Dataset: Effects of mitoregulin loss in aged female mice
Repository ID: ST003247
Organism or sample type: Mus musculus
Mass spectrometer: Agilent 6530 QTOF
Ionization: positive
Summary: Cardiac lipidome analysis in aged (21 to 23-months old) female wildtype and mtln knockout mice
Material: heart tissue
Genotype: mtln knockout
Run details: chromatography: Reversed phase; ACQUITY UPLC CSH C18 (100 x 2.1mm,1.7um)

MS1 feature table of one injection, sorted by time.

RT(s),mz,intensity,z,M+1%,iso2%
430,1610.143,1.3e4,1,102,70
430,624.417,4.5e3,1,45,-
430,607.392,3.4e3,1,44,-
430,701.575,2.1e3,1,54,-
430,659.521,1.8e3,-,-,-
431,724.528,1.2e4,1,45,13
431,708.513,4.4e3,1,44,58
431,694.496,3.7e3,1,56,-
431,936.597,2.8e3,1,62,-
431,1620.156,2.5e3,-,-,-
432,1604.160,2.3e4,1,94,76
432,838.570,1.3e4,1,54,-
432,1498.085,9.8e3,1,98,50
432,1530.071,8.1e3,1,92,-
432,1546.119,5.0e3,-,-,-
432,1626.157,4.6e3,1,78,105
432,1636.161,4.5e3,1,101,66
432,1640.159,4.0e3,1,92,-
432,1595.150,3.3e3,-,-,-
432,1633.150,2.3e3,1,75,41
432,731.586,2.1e3,-,-,-
432,777.563,1.8e3,-,-,-
433,1602.164,1.2e4,1,50,-
433,842.572,1.2e4,1,58,23
433,743.546,7.4e3,-,-,-
433,690.538,5.9e3,1,39,-
433,1525.105,1.5e4,1,55,18
433,1560.112,5.5e3,1,89,56
433,1547.097,3.9e3,-,-,-
433,1480.047,3.4e3,1,95,-
433,1630.160,2.6e3,1,69,-
433,1000.697,2.3e3,1,57,-
433,885.698,2.0e3,-,-,-
434,763.526,2.8e3,-,-,-
434,1504.113,2.8e3,-,-,-
434,736.536,1.9e3,-,-,-
434,827.611,1.9e3,-,-,-
435,1613.158,6.4e3,-,-,-
435,1553.131,3.8e3,-,-,-
435,1506.074,3.7e3,1,91,-
